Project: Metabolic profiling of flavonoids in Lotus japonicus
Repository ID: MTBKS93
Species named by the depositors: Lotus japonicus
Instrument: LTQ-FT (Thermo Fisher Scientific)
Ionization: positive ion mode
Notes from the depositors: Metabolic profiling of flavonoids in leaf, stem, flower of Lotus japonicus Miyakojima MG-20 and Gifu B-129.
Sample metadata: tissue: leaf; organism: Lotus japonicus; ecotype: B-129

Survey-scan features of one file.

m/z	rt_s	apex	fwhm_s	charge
375.2298	1815	6.6e3	135	-
278.6001	1815	6.4e3	26	-
1079.9975	1819	1.0e4	26	2
278.5990	1819	1.0e4	35	-
1148.4464	1819	8.7e3	26	-
207.1591	1819	8.0e3	63	-
1148.7612	1819	5.9e3	42	-
405.7089	1819	4.3e3	49	-
1124.7854	1819	3.6e3	31	-
378.1186	1822	2.8e4	20	-
374.5653	1822	2.1e4	392	-
557.1875	1822	1.9e4	22	-
1096.3622	1822	1.7e4	17	-
550.8414	1822	1.6e4	180	-
1103.6622	1822	1.0e4	98	-
270.1407	1822	7.6e3	68	-
324.2070	1822	6.4e3	26	-
563.3502	1822	5.1e3	30	-
942.3250	1829	2.0e4	19	-
281.1704	1829	6.2e3	103	-
865.2079	1833	1.4e4	14	-
563.3362	1833	3.5e3	25	-
382.0294	1836	8.0e3	35	-
207.1590	1836	6.1e3	35	-
1123.8000	1836	4.5e3	31	-
651.2501	1840	2.6e4	65	1
862.2416	1840	1.7e4	19	-
562.8357	1840	1.4e4	343	-
1134.5592	1840	1.3e4	33	-
271.1850	1840	9.3e3	30	-
436.6390	1840	7.4e3	15	-
563.3453	1840	7.0e3	96	-
569.8281	1840	6.1e3	103	-
375.2331	1840	5.7e3	95	-
436.6338	1845	1.6e4	20	-
1102.6294	1845	5.0e3	20	-
377.0415	1849	1.9e4	19	-
1193.1268	1849	1.6e4	14	-
224.1855	1849	1.0e4	14	-
375.1244	1849	6.6e3	27	-
